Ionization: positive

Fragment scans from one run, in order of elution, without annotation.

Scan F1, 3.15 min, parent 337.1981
97.0261 (6)
145.1138 (4)
153.0891 (4)
168.0898 (5)
193.0906 (6)
223.0908 (5)
240.1014 (5)
263.1618 (5)
277.1183 (5)
286.0733 (5)
288.1686 (6)
291.0779 (4)
311.1187 (5)
318.0734 (4)
320.1911 (5)
335.1491 (5)
335.1790 (18)
337.2016 (100)

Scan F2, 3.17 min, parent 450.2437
133.0883 (6)
173.0745 (6)
201.0690 (6)
210.1163 (8)
221.0717 (7)
227.0568 (7)
252.1355 (6)
254.1447 (8)
274.1794 (7)
284.1444 (6)
287.0330 (9)
300.0141 (7)
301.1728 (6)
305.1301 (6)
331.1457 (8)
332.0864 (7)
447.7418 (10)
450.2423 (100)

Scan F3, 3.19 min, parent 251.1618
95.0476 (6)
99.0429 (7)
114.0614 (4)
130.9804 (4)
156.9994 (5)
177.0050 (5)
185.0997 (5)
187.1481 (4)
207.0401 (5)
207.0809 (5)
222.0574 (4)
231.0365 (7)
231.0831 (6)
247.0886 (4)
248.0168 (4)
251.1632 (100)

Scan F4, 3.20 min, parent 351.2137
125.9885 (8)
139.1275 (7)
175.0587 (6)
205.1626 (7)
215.0643 (8)
237.1113 (7)
241.9794 (8)
244.0639 (7)
265.0855 (16)
282.0770 (14)
293.1790 (10)
315.1786 (9)
319.0721 (7)
324.1079 (9)
333.1626 (7)
349.1757 (11)
349.6895 (7)
351.2142 (100)

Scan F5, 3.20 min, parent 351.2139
177.0558 (5)
258.0450 (3)
260.1884 (3)
262.1299 (3)
273.1139 (3)
277.1403 (3)
291.1604 (3)
293.0198 (4)
293.1059 (3)
294.1358 (3)
294.1846 (5)
297.0283 (4)
301.1245 (3)
332.0388 (6)
333.2046 (11)
344.0619 (3)
349.2052 (15)
351.2154 (100)

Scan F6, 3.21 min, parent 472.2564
87.0466 (7)
144.0753 (7)
165.0374 (9)
166.0915 (23)
213.0181 (8)
233.0671 (7)
276.1503 (8)
307.1155 (8)
374.0884 (8)
381.1710 (8)
413.1649 (9)
414.1377 (8)
418.1473 (9)
440.6680 (10)
461.7614 (15)
469.2432 (8)
469.7453 (13)
472.2555 (100)

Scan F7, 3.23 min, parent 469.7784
133.0860 (65)
153.0920 (28)
188.1055 (50)
207.1052 (27)
221.1351 (43)
227.0558 (28)
232.1318 (27)
262.1018 (27)
319.1693 (34)
325.1921 (26)
371.1527 (31)
379.1346 (25)
393.1484 (25)
433.2161 (28)
463.2821 (25)
467.2594 (100)
467.8598 (27)
468.2681 (42)

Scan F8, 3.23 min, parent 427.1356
132.0577 (9)
143.0720 (8)
155.1030 (18)
159.1171 (8)
213.1108 (10)
225.8983 (11)
230.1110 (9)
315.1194 (8)
326.2322 (9)
327.1078 (8)
341.2321 (10)
345.0481 (11)
357.9547 (14)
369.0510 (9)
386.8504 (10)
411.1054 (15)
425.1271 (14)
427.1369 (100)

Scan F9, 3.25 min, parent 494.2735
89.0563 (10)
135.0908 (5)
163.0524 (6)
175.1510 (6)
177.1125 (7)
192.0862 (6)
208.0833 (6)
210.1176 (7)
235.9183 (7)
298.1695 (7)
392.2102 (6)
395.1220 (10)
423.4089 (6)
450.1490 (6)
491.2609 (10)
491.7632 (20)
492.2606 (12)
494.2668 (100)

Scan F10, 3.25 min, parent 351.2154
124.0817 (6)
138.9624 (6)
153.0909 (5)
223.1509 (8)
235.0831 (9)
240.1176 (5)
260.0665 (5)
271.2922 (6)
293.1423 (6)
293.1667 (6)
294.1371 (7)
317.0530 (5)
327.8003 (5)
333.2052 (7)
341.1165 (5)
349.1699 (10)
349.1993 (23)
351.2126 (100)

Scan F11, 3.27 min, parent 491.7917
153.0911 (60)
163.0032 (52)
193.1057 (52)
196.0756 (67)
211.0549 (74)
212.9146 (62)
220.0220 (55)
232.1318 (81)
237.0430 (55)
277.1060 (81)
299.1176 (60)
326.6816 (60)
345.0912 (64)
372.9377 (55)
373.1306 (55)
394.2071 (60)
398.0681 (57)
483.2804 (100)

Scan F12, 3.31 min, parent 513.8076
133.0876 (81)
134.0856 (97)
166.0917 (100)
186.9326 (76)
206.9511 (92)
210.1182 (73)
225.0550 (89)
233.1313 (73)
239.1028 (70)
287.0040 (84)
293.1369 (89)
314.0897 (84)
318.1617 (81)
337.1666 (73)
448.0231 (73)
457.9789 (73)
494.8053 (70)
502.8130 (76)

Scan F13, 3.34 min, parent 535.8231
89.0609 (100)
117.0936 (44)
133.0880 (58)
181.0822 (46)
235.1364 (42)
254.1400 (49)
261.1297 (49)
312.0511 (47)
315.0832 (47)
329.0417 (44)
421.1073 (46)
451.0769 (63)
456.7286 (46)
481.2427 (66)
485.2829 (44)
517.1812 (49)
518.8934 (49)
533.2759 (63)

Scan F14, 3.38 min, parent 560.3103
89.0641 (7)
107.0852 (7)
109.0980 (6)
133.0866 (9)
162.0736 (7)
181.0551 (7)
196.1011 (8)
221.1657 (6)
247.0722 (7)
254.1435 (6)
313.1235 (6)
369.1465 (6)
493.1219 (6)
501.2560 (6)
535.1664 (7)
549.2909 (6)
557.3138 (7)
560.3086 (100)

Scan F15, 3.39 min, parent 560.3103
95.0837 (7)
102.0613 (7)
121.0631 (7)
122.0646 (6)
198.0538 (8)
252.9417 (10)
321.0394 (7)
358.1359 (9)
391.1665 (8)
398.1276 (7)
454.0613 (7)
456.6988 (7)
549.2985 (7)
557.3085 (7)
557.7951 (10)
557.8288 (12)
558.3292 (9)
560.3090 (100)

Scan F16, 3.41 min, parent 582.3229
133.0876 (10)
157.0204 (10)
177.1091 (13)
188.1046 (9)
191.0718 (9)
207.0592 (16)
240.0520 (11)
251.0943 (9)
256.0782 (12)
408.0459 (9)
418.2704 (10)
459.3136 (12)
461.1044 (9)
578.8157 (10)
579.3423 (13)
579.5173 (12)
580.3398 (9)
582.3274 (100)

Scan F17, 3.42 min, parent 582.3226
133.0810 (8)
137.0588 (9)
179.0539 (7)
209.0829 (9)
210.0841 (6)
210.1128 (10)
227.0605 (6)
265.1603 (6)
320.1790 (6)
460.9046 (6)
510.8915 (7)
535.4116 (7)
571.3273 (6)
572.2306 (8)
579.2231 (6)
579.3207 (14)
580.3455 (16)
582.3218 (100)

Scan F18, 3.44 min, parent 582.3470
124.0813 (26)
133.0875 (100)
181.0494 (22)
184.0708 (34)
199.0300 (21)
254.1310 (26)
286.1443 (26)
307.0970 (29)
339.1155 (26)
375.0676 (30)
387.1118 (22)
427.2079 (22)
436.1086 (21)
457.9676 (30)
465.2185 (23)
557.7621 (24)
579.3391 (26)
580.3480 (49)

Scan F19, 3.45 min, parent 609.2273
135.0822 (6)
179.0075 (7)
248.1288 (6)
332.2425 (6)
351.1162 (6)
369.8142 (6)
410.1407 (7)
411.1099 (5)
411.1421 (10)
413.1550 (14)
468.0697 (6)
472.0678 (6)
489.0832 (5)
493.7010 (6)
531.2252 (7)
605.8414 (9)
607.2148 (36)
609.2329 (100)

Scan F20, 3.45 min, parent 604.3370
103.0749 (10)
135.0808 (9)
147.1156 (9)
188.1098 (12)
191.0324 (8)
210.0784 (9)
239.1703 (8)
314.1496 (9)
320.2281 (10)
352.1154 (10)
404.1335 (11)
411.1402 (12)
417.4797 (11)
552.0657 (10)
593.8400 (10)
601.8555 (11)
602.4353 (12)
604.3383 (100)

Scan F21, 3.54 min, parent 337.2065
124.0793 (43)
138.1035 (64)
174.1382 (43)
176.0756 (45)
179.0674 (51)
197.1344 (39)
222.0954 (67)
229.1975 (42)
243.1207 (64)
247.0789 (46)
261.0763 (40)
263.0392 (55)
295.0878 (42)
301.1423 (40)
308.0864 (40)
328.9289 (39)
335.1848 (100)
335.2270 (36)

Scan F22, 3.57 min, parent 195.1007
88.0388 (6)
107.0178 (9)
134.9763 (5)
156.9764 (4)
157.0729 (7)
159.1149 (6)
168.0372 (9)
168.9911 (7)
181.0835 (9)
195.0995 (100)

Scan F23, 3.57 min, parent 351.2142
84.0429 (3)
87.0451 (4)
100.9910 (3)
133.0656 (4)
143.0667 (4)
145.1018 (3)
184.1077 (4)
192.0806 (4)
203.0987 (3)
207.0840 (3)
211.1400 (4)
230.9392 (3)
238.0816 (5)
263.1306 (3)
304.1193 (4)
313.1143 (4)
349.1994 (11)
351.2157 (100)

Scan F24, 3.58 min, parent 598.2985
135.0063 (10)
157.0646 (9)
157.1247 (9)
184.0739 (100)
205.0222 (9)
212.1014 (9)
257.9973 (9)
331.0923 (10)
345.2582 (9)
409.0042 (9)
458.4614 (16)
500.0132 (10)
513.1573 (10)
540.0922 (10)
559.1383 (10)
596.2438 (12)
596.3519 (14)
598.2946 (61)

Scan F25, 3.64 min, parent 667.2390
165.0526 (8)
191.1514 (8)
205.1238 (8)
222.0653 (9)
223.0331 (8)
308.1031 (9)
440.1470 (10)
485.0735 (8)
505.0567 (9)
536.2204 (9)
551.2809 (12)
566.0878 (8)
622.0233 (11)
623.0510 (8)
641.2001 (10)
643.0432 (8)
660.8033 (8)
667.2362 (100)

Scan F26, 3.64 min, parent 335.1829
81.0712 (7)
89.0589 (5)
123.0455 (5)
133.9621 (7)
136.1739 (7)
141.0913 (6)
176.0744 (5)
189.1176 (6)
203.0996 (6)
208.1883 (8)
226.9130 (7)
235.0906 (11)
267.0941 (7)
281.0913 (6)
290.0936 (7)
333.1364 (8)
333.2054 (5)
335.1821 (100)

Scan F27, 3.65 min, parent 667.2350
182.0960 (6)
209.0783 (9)
287.0060 (7)
308.0461 (8)
318.0585 (7)
343.0616 (7)
426.1320 (7)
440.1524 (10)
441.1444 (9)
457.1423 (6)
481.8281 (8)
518.4950 (8)
534.0385 (6)
574.9163 (8)
598.1561 (8)
665.2537 (7)
665.3807 (7)
667.2348 (100)

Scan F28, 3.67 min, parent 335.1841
105.0296 (5)
133.0276 (8)
136.0751 (5)
137.0086 (4)
148.0597 (10)
174.0715 (5)
221.1106 (7)
253.0612 (8)
254.1071 (7)
262.1571 (5)
284.0870 (5)
289.1280 (5)
313.9762 (4)
319.1625 (5)
333.0581 (5)
333.1424 (8)
333.1763 (12)
335.1844 (100)

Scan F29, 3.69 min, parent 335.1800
88.0719 (6)
119.0897 (9)
121.0652 (7)
167.0752 (9)
199.0890 (6)
202.0561 (9)
219.0439 (7)
222.0811 (12)
241.0916 (11)
256.1492 (6)
265.0956 (14)
271.2044 (13)
284.0938 (6)
290.1844 (7)
311.1291 (6)
317.0432 (6)
317.1411 (7)
335.1840 (100)

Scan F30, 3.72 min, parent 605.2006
89.0579 (12)
216.8964 (10)
291.1362 (12)
300.1323 (10)
324.1279 (11)
408.1198 (12)
410.1277 (12)
411.1268 (15)
425.2100 (10)
425.8033 (12)
445.1174 (11)
484.6887 (11)
523.0425 (9)
526.1500 (9)
568.7189 (11)
585.1681 (11)
603.3317 (18)
605.2038 (100)

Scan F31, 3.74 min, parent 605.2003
170.0553 (11)
180.9558 (12)
217.1456 (18)
226.1318 (12)
259.1006 (11)
298.0805 (11)
353.1284 (13)
370.1211 (13)
375.1732 (13)
377.1681 (17)
410.1296 (14)
421.2048 (13)
421.2364 (14)
475.0924 (12)
603.1169 (12)
603.2295 (11)
603.3330 (13)
605.1974 (100)

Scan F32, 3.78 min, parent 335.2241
89.0568 (8)
109.0289 (9)
127.0842 (6)
147.0827 (6)
157.0834 (8)
165.0241 (6)
167.0699 (7)
167.1104 (6)
194.1270 (7)
208.9598 (7)
220.0873 (7)
263.1762 (7)
277.1804 (11)
297.1898 (7)
303.2408 (7)
333.1494 (10)
333.2013 (17)
335.2195 (100)

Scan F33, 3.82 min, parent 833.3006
175.0364 (13)
209.0757 (8)
311.0825 (8)
397.1572 (8)
399.2617 (9)
415.1006 (8)
428.1776 (8)
433.1759 (8)
453.0293 (9)
566.2383 (10)
591.0946 (9)
622.0438 (10)
710.6913 (11)
752.1276 (8)
793.3336 (13)
797.3234 (9)
831.2854 (45)
833.3018 (100)

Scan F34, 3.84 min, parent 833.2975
175.0341 (10)
195.0641 (10)
269.0562 (11)
357.1586 (11)
415.1363 (13)
417.0778 (12)
421.1920 (12)
429.1452 (12)
527.9893 (10)
560.0341 (18)
565.2532 (17)
568.7079 (10)
604.2038 (14)
640.6737 (11)
678.7332 (12)
700.7104 (10)
831.2806 (28)
833.3040 (100)

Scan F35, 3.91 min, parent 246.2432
88.0738 (8)
125.1003 (10)
137.0994 (8)
165.0270 (9)
183.0748 (13)
193.0896 (7)
206.0293 (6)
207.0651 (9)
219.0180 (5)
219.1713 (8)
221.0294 (7)
227.1806 (6)
228.2285 (10)
230.9525 (6)
233.0944 (9)
234.9908 (8)
235.1093 (8)
246.2406 (100)

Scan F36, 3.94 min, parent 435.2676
170.1230 (8)
179.1111 (8)
182.0424 (9)
231.8457 (10)
309.1847 (9)
310.9016 (9)
319.1542 (20)
335.1920 (8)
345.0078 (10)
359.2700 (9)
377.2322 (11)
403.1506 (8)
404.1168 (8)
415.2150 (8)
426.1671 (10)
433.2037 (8)
433.2561 (14)
435.2736 (100)

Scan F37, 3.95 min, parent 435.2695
89.0697 (8)
123.0435 (8)
133.0831 (9)
195.1044 (8)
207.0646 (11)
212.1129 (11)
213.1139 (9)
258.9193 (8)
295.0520 (13)
319.1551 (8)
351.8439 (11)
352.0392 (8)
359.7280 (8)
377.2223 (9)
380.1328 (8)
393.0124 (8)
433.2443 (16)
435.2686 (100)

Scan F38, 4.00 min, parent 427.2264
93.0329 (8)
99.0430 (7)
133.0849 (7)
135.1160 (9)
137.0988 (9)
145.1012 (9)
146.0939 (8)
156.1163 (8)
166.0861 (7)
171.0340 (8)
209.1122 (8)
226.9315 (8)
229.0582 (7)
313.1538 (9)
355.1497 (11)
369.2001 (14)
382.8813 (7)
427.2302 (100)

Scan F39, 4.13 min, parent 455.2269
143.0616 (8)
151.0375 (6)
163.1011 (8)
169.1019 (6)
183.1069 (8)
200.1105 (7)
209.1088 (11)
211.0910 (11)
219.0592 (6)
307.0723 (7)
360.1294 (7)
367.0815 (7)
398.1876 (11)
452.9559 (7)
453.1400 (7)
453.2616 (7)
453.2896 (8)
455.2283 (100)

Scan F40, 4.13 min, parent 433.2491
97.1018 (16)
125.0963 (28)
189.1136 (18)
227.1230 (34)
227.1478 (10)
232.8956 (10)
245.1388 (100)
246.1452 (12)
248.0868 (11)
258.1616 (11)
274.1085 (10)
333.2085 (10)
415.2327 (43)
416.2398 (17)
417.2336 (10)
417.2714 (10)
431.2621 (15)
433.2550 (66)

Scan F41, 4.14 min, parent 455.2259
91.0398 (8)
169.0640 (8)
175.1063 (9)
184.0755 (7)
189.9864 (9)
211.0967 (14)
229.9771 (8)
242.1457 (8)
267.1192 (15)
277.2272 (9)
290.0431 (8)
291.1991 (8)
307.0382 (11)
335.0939 (11)
341.6529 (11)
369.1917 (9)
424.1295 (9)
455.2259 (100)

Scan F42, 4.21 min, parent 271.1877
141.0429 (9)
199.0675 (6)
205.0953 (10)
209.0411 (8)
228.9626 (5)
245.0654 (8)
248.9833 (9)
250.0381 (8)
265.0888 (5)
271.1866 (100)

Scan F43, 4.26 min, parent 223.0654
98.9685 (13)
170.0938 (24)
181.9337 (24)
190.0940 (17)
191.0228 (20)
193.0006 (24)
196.1400 (18)
196.9767 (16)
200.0898 (28)
201.0634 (17)
201.9765 (17)
203.0789 (39)
207.0362 (21)
209.0113 (15)
210.9959 (15)
213.1126 (18)
216.9637 (14)
223.0650 (100)

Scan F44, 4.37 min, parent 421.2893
113.0569 (7)
174.1246 (7)
189.9357 (6)
239.1540 (10)
260.0636 (6)
277.1031 (7)
293.1000 (7)
331.2010 (7)
355.0632 (6)
365.0609 (6)
376.2635 (9)
403.0320 (6)
403.2673 (10)
418.1690 (8)
419.2044 (8)
419.2692 (29)
419.3490 (7)
421.2915 (100)

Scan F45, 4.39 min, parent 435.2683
119.0862 (6)
127.0778 (6)
187.1525 (8)
261.1770 (8)
265.0340 (7)
300.1435 (7)
311.2703 (7)
349.6632 (10)
355.0244 (6)
364.0214 (7)
391.2715 (8)
393.0246 (8)
393.9459 (7)
406.0776 (8)
433.2058 (7)
433.2583 (40)
433.7175 (7)
435.2697 (100)

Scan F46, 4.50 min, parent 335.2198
131.0018 (4)
157.0870 (4)
183.0650 (6)
185.0579 (3)
208.1330 (4)
216.9530 (3)
228.9660 (3)
235.1262 (5)
251.9968 (5)
253.0713 (8)
254.1173 (6)
267.0865 (4)
284.1410 (6)
297.0232 (4)
301.1003 (4)
316.0771 (5)
333.2025 (28)
335.2165 (100)

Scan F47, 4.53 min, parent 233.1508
116.9946 (6)
148.0728 (8)
151.0055 (7)
168.9656 (7)
175.0249 (8)
181.0391 (7)
183.0308 (7)
197.0181 (6)
200.9435 (10)
207.0552 (10)
207.1246 (8)
233.1500 (100)

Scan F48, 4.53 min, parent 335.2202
97.0997 (7)
109.1014 (6)
131.0022 (9)
135.0806 (9)
157.0195 (7)
161.0944 (7)
167.0360 (9)
170.9940 (6)
204.0626 (7)
206.1070 (6)
229.0755 (10)
231.0560 (6)
258.9847 (6)
277.1763 (6)
286.1475 (7)
310.9455 (9)
317.2100 (14)
335.2234 (100)

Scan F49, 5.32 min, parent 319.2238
85.1036 (8)
113.0603 (9)
113.1009 (5)
147.1177 (9)
200.1195 (6)
204.0563 (7)
210.9231 (5)
215.1740 (7)
216.1456 (7)
225.0587 (8)
249.0613 (6)
251.0782 (7)
263.0787 (10)
299.2575 (6)
301.2133 (5)
307.1820 (7)
317.2033 (22)
319.2274 (100)

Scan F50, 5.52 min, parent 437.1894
112.0751 (10)
127.0778 (8)
139.1124 (8)
155.0677 (8)
157.0958 (13)
189.0102 (7)
227.1041 (9)
251.1482 (10)
281.2933 (9)
282.1610 (8)
325.1682 (9)
336.9910 (8)
353.7114 (8)
367.1168 (8)
393.0361 (10)
435.3119 (14)
435.3499 (22)
437.1933 (100)

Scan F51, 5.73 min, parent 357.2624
99.0787 (5)
102.9700 (7)
109.0291 (9)
121.0990 (6)
177.0069 (5)
189.9819 (6)
205.1191 (6)
247.9759 (6)
253.1074 (6)
270.9916 (7)
272.1259 (5)
282.2826 (11)
296.2702 (8)
321.1082 (7)
327.1881 (5)
338.2498 (7)
355.2685 (11)
357.2642 (100)

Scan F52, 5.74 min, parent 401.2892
225.0614 (6)
282.2804 (31)
283.2854 (25)
314.9507 (7)
316.8787 (5)
319.0325 (10)
320.0245 (5)
330.1639 (8)
355.2034 (5)
360.1686 (7)
366.9917 (6)
367.2182 (7)
383.1516 (6)
390.2564 (7)
394.2227 (6)
399.2029 (6)
399.3541 (6)
401.2866 (100)

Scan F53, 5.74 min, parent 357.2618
76.9296 (6)
82.0276 (9)
108.9528 (7)
163.1095 (6)
177.1266 (6)
187.0629 (8)
197.0822 (6)
203.0737 (5)
258.0480 (6)
271.1245 (7)
282.2811 (7)
286.9126 (10)
298.1667 (6)
299.1356 (7)
301.2240 (6)
311.2030 (7)
355.3233 (7)
357.2641 (100)

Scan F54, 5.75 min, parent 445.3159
90.0651 (5)
133.0884 (5)
147.0810 (6)
251.0939 (6)
259.0020 (9)
261.1060 (5)
277.0043 (14)
353.1609 (5)
397.0084 (8)
401.1669 (17)
402.1742 (8)
405.1942 (6)
419.1766 (18)
434.7364 (5)
437.1806 (12)
442.7560 (6)
443.3372 (6)
445.3118 (100)

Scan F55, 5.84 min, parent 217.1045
150.0423 (11)
159.0653 (6)
170.9055 (7)
183.0992 (5)
184.1143 (5)
198.0131 (4)
212.0377 (5)
217.1049 (100)

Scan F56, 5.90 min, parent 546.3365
87.0437 (7)
163.0286 (7)
187.1312 (8)
191.1599 (8)
199.0830 (9)
219.0948 (7)
260.9378 (7)
307.2655 (9)
318.2394 (8)
329.2010 (7)
333.0475 (7)
433.2207 (7)
475.1959 (7)
498.0877 (8)
532.0399 (7)
544.3334 (9)
544.3717 (11)
546.3383 (100)

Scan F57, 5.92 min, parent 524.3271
95.0891 (8)
133.0859 (9)
181.0431 (16)
204.0043 (10)
240.9874 (12)
241.1236 (9)
241.2226 (11)
243.2939 (8)
267.1642 (9)
307.2681 (17)
337.2519 (9)
389.0945 (9)
407.2602 (10)
458.1642 (10)
503.9014 (10)
521.3345 (12)
522.0162 (11)
524.3223 (100)

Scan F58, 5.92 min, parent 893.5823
81.0715 (6)
163.1153 (4)
271.1870 (8)
325.0872 (7)
333.1714 (4)
370.2060 (5)
418.1427 (6)
419.1136 (6)
454.9295 (4)
541.1765 (5)
567.3151 (4)
690.6646 (6)
780.4764 (6)
782.8262 (4)
786.4214 (4)
813.3101 (5)
887.3988 (4)
893.5769 (100)

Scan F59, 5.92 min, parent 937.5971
269.1852 (7)
385.1748 (7)
425.0877 (8)
509.2169 (9)
526.5182 (7)
531.2042 (8)
569.3419 (6)
583.2428 (12)
586.3489 (6)
593.6482 (8)
641.3481 (9)
687.9006 (6)
770.6917 (9)
889.8316 (7)
917.2988 (7)
934.5895 (8)
934.6456 (6)
937.6013 (100)

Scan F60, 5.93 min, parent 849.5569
184.0737 (6)
306.9906 (3)
307.2642 (3)
308.2213 (3)
330.0602 (4)
355.2110 (3)
424.6877 (5)
461.2234 (4)
463.2025 (4)
479.4074 (4)
602.1733 (6)
669.0193 (4)
718.4350 (6)
773.3911 (3)
778.4985 (5)
828.5621 (4)
845.5855 (3)
849.5571 (100)

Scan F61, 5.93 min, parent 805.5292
223.1129 (8)
337.2054 (9)
377.0719 (8)
397.1815 (9)
438.2083 (7)
466.2949 (9)
472.0954 (9)
527.1091 (8)
544.3643 (8)
643.9939 (8)
668.1063 (8)
707.4834 (9)
713.4731 (8)
721.6857 (8)
801.5966 (10)
803.4551 (10)
803.5446 (11)
805.5276 (100)

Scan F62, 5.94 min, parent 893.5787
133.0985 (7)
149.0977 (6)
381.0855 (6)
480.5822 (7)
499.1150 (6)
542.1492 (7)
583.6945 (6)
630.2272 (6)
647.3984 (5)
686.8815 (6)
744.4719 (6)
755.3880 (5)
780.9877 (7)
795.5440 (5)
808.6658 (7)
810.0264 (6)
821.2090 (5)
893.5733 (100)

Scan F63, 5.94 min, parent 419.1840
135.1212 (10)
191.0978 (9)
221.0471 (8)
227.1210 (8)
244.0711 (7)
245.0564 (8)
255.2070 (8)
323.1059 (6)
337.1734 (9)
351.1870 (6)
362.1257 (6)
369.1974 (11)
388.1018 (9)
401.1719 (9)
413.2313 (6)
415.1729 (6)
417.2722 (7)
419.1845 (100)

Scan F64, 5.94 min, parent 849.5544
125.1301 (8)
191.1069 (7)
241.0335 (7)
257.0438 (7)
279.1672 (10)
365.1895 (9)
375.1763 (7)
453.0623 (11)
475.9898 (8)
685.2906 (8)
688.3978 (7)
706.0406 (8)
826.6843 (7)
845.3918 (10)
846.5087 (9)
847.4570 (15)
848.0334 (7)
849.5527 (100)

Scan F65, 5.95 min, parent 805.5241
163.1454 (8)
181.0478 (6)
307.2544 (9)
321.1618 (9)
355.2340 (6)
391.1750 (7)
448.2322 (6)
451.2022 (12)
485.7782 (7)
489.1600 (6)
579.5597 (9)
675.4570 (7)
724.4581 (9)
743.3711 (7)
761.5016 (9)
776.2556 (9)
801.3568 (7)
805.5279 (100)

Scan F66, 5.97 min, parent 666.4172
89.0604 (11)
113.1344 (8)
133.0647 (8)
249.0089 (8)
285.1029 (8)
309.1925 (8)
412.1452 (8)
421.2969 (9)
454.1898 (8)
456.5112 (9)
463.4803 (8)
464.6607 (9)
574.2303 (7)
647.3135 (8)
656.4068 (7)
663.9390 (18)
664.4340 (20)
666.4155 (100)

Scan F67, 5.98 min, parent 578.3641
118.0928 (10)
133.0827 (17)
154.1231 (9)
177.1150 (8)
333.2025 (9)
338.8990 (8)
351.1878 (8)
379.2059 (8)
475.2248 (12)
499.6712 (10)
507.7983 (8)
557.0986 (10)
560.0114 (10)
567.3707 (22)
575.8834 (8)
576.3395 (12)
576.3947 (11)
578.3621 (100)

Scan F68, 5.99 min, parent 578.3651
80.0563 (5)
87.0411 (5)
97.1022 (5)
133.0868 (9)
172.0672 (5)
199.1219 (9)
287.1812 (4)
305.1810 (5)
339.7165 (5)
371.2363 (4)
490.1758 (6)
496.0302 (5)
551.1669 (6)
555.3046 (5)
575.3425 (14)
575.8950 (9)
576.3953 (12)
578.3655 (100)

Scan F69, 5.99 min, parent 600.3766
182.0044 (9)
199.1281 (20)
266.1333 (9)
332.1014 (9)
334.1893 (10)
422.3273 (10)
461.7149 (9)
482.3665 (9)
490.2479 (8)
502.3383 (8)
505.9900 (10)
578.0039 (10)
597.3264 (10)
597.3784 (13)
597.9112 (11)
598.3862 (12)
598.7087 (9)
600.3734 (100)

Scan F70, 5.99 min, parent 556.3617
89.0608 (100)
99.1198 (41)
131.0708 (34)
133.0826 (59)
173.1341 (33)
183.0779 (30)
184.0711 (33)
261.1849 (32)
277.1762 (33)
359.8409 (39)
371.0912 (33)
400.0543 (32)
502.0414 (33)
519.2371 (33)
545.3553 (46)
553.3337 (72)
554.3290 (38)
554.6685 (60)

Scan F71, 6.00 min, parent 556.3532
85.1019 (12)
87.0459 (8)
102.0703 (6)
177.1078 (18)
219.1243 (7)
287.6920 (6)
365.0589 (6)
375.2253 (7)
385.1869 (5)
442.5220 (6)
489.1052 (6)
534.0917 (6)
551.2847 (6)
553.3493 (16)
553.8692 (9)
554.3506 (13)
554.6693 (9)
556.3507 (100)

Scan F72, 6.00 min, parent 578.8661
87.0473 (17)
133.0851 (39)
156.0704 (15)
172.0105 (21)
177.1117 (23)
193.1533 (17)
221.1373 (16)
338.7410 (16)
362.2000 (15)
486.2408 (17)
519.2478 (16)
521.9453 (15)
528.0487 (19)
558.0674 (20)
559.2797 (21)
577.2459 (17)
577.3365 (46)
578.8599 (100)

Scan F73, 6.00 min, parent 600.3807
133.0853 (14)
146.0921 (8)
177.1083 (9)
199.1266 (6)
265.1616 (5)
269.1436 (5)
294.2118 (5)
350.2021 (6)
373.1980 (6)
483.1158 (8)
488.2523 (5)
491.6860 (5)
492.6568 (5)
546.7698 (5)
559.9296 (6)
597.8596 (7)
597.9085 (9)
600.3805 (100)

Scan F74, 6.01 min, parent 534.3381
89.0595 (9)
133.0852 (7)
144.0656 (8)
186.1184 (6)
190.1296 (8)
191.1687 (8)
221.1346 (14)
290.2165 (6)
385.1847 (7)
388.2288 (8)
476.2169 (7)
485.6954 (8)
503.5960 (7)
523.8571 (14)
531.3378 (12)
532.3571 (12)
532.3864 (10)
534.3412 (100)
